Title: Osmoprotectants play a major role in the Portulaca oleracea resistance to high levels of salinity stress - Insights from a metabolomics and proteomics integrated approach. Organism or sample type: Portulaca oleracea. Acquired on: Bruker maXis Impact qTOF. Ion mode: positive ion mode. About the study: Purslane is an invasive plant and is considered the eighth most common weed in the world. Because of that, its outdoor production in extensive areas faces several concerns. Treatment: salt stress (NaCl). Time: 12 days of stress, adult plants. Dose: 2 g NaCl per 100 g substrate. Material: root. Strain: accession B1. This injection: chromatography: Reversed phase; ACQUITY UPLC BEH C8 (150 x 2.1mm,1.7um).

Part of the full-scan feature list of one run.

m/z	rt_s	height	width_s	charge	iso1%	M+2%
562.8	51	4.2e3	3	-	-	-
850.7	51	3.8e3	2	-	-	-
918.7	51	3.0e3	3	1	42	-
174.9	51	7.0e3	3	-	-	-
782.7	51	3.7e3	2	-	-	-
189.2	52	4.5e3	3	-	-	-
216.0	52	3.9e3	3	-	-	-
156.1	52	5.7e3	4	-	-	-
110.1	53	4.1e3	3	-	-	-
175.1	53	1.7e4	3	1	8	-
304.1	54	3.8e3	3	-	-	-
219.0	54	3.5e3	1	-	-	-
203.1	54	1.1e4	2	-	-	-
133.1	55	9.1e3	2	-	-	-
106.0	55	7.7e3	2	-	-	-
88.0	55	1.2e4	3	-	-	-
116.0	55	6.2e3	2	-	-	-
181.1	55	4.6e3	3	-	-	-
87.1	55	3.1e3	2	-	-	-
104.1	56	1.1e5	3	1	5	-
134.0	56	1.7e4	2	-	-	-
101.1	56	1.2e4	3	-	-	-
130.0	56	3.3e5	3	1	5	1
147.1	56	1.4e5	3	-	-	-
84.0	56	4.1e4	3	1	6	-
184.1	56	6.8e3	3	-	-	-
335.1	56	2.9e3	4	-	-	-
293.1	56	2.6e4	2	1	15	-
391.1	56	6.4e3	3	-	-	-
733.1	56	4.4e3	2	-	-	-
537.2	56	2.9e3	2	-	-	-
635.2	57	3.5e3	2	-	-	-
169.1	57	3.2e3	4	-	-	-
99.0	57	7.6e4	3	-	-	-
258.1	59	7.3e4	3	1	11	-
148.1	60	2.0e4	4	1	9	-
102.1	60	8.5e3	3	-	-	-
113.0	60	3.0e3	3	-	-	-
220.0	61	2.9e3	4	-	-	-
127.0	61	3.3e3	4	-	-	-
195.1	61	9.5e3	4	-	-	-
109.0	61	4.5e3	4	-	-	-
145.0	61	3.1e3	4	-	-	-
116.0	65	3.5e3	3	-	-	-
159.1	65	8.9e3	3	-	-	-
152.1	66	1.8e4	3	1	13	-
170.1	66	5.9e3	3	-	-	-
116.1	68	2.9e5	3	1	6	-
231.1	68	4.5e3	2	-	-	-
138.1	68	8.7e4	3	1	7	-
251.1	70	3.9e3	2	-	-	-
189.0	70	2.9e3	5	-	-	-
93.1	70	3.4e3	2	-	-	-
276.1	71	1.4e4	1	1	16	-
738.2	71	4.6e3	12	-	-	-
276.1	72	1.7e4	2	1	12	-
702.3	72	1.4e4	5	-	-	-
259.1	72	4.6e3	4	-	-	-
180.1	72	4.6e3	4	-	-	-
685.2	72	3.7e3	3	-	-	-
163.1	72	6.8e4	3	1	8	-
325.1	72	4.1e4	3	1	12	-
145.0	72	4.0e4	3	1	8	15
289.1	72	1.2e4	3	1	18	-
343.1	72	6.4e3	4	-	-	-
187.1	72	4.5e3	3	-	-	-
109.0	72	3.8e3	3	-	-	-
127.0	72	3.0e4	3	1	8	-
85.0	72	1.2e4	3	-	-	-
97.0	72	8.9e3	3	-	-	-
307.1	73	3.1e3	5	-	-	-
360.2	73	3.4e4	13	1	18	-
224.1	73	1.3e4	5	1	17	-
703.3	73	3.8e3	5	-	-	-
365.1	74	7.0e3	16	-	-	-
396.0	78	4.1e3	14	-	-	-
381.1	79	2.9e3	15	-	-	-
136.1	82	4.7e3	7	-	-	-
154.1	82	2.9e3	6	-	-	-
278.0	87	3.2e3	4	-	-	-
322.0	87	3.2e3	4	-	-	-
323.0	87	2.9e3	3	-	-	-
157.0	89	3.0e3	5	-	-	-
118.1	94	2.2e4	6	1	8	-
343.1	102	4.3e3	5	1	28	-
325.1	102	2.9e3	9	-	-	-
522.2	103	3.7e3	4	-	-	-
150.1	119	9.0e3	6	-	-	-
133.0	119	8.1e3	5	-	-	-
104.1	120	7.1e3	5	-	-	-
166.1	120	4.2e3	6	-	-	-
407.0	149	3.6e3	5	-	-	-
394.0	151	8.2e3	10	-	-	-
215.0	152	1.9e4	9	-	-	-
438.0	153	8.3e3	9	-	-	-
210.1	153	2.3e4	7	-	-	-
402.1	153	5.6e3	8	-	-	-
129.0	154	3.1e4	7	1	7	-
193.0	154	2.9e4	6	1	9	-
147.0	154	2.3e4	7	-	-	-
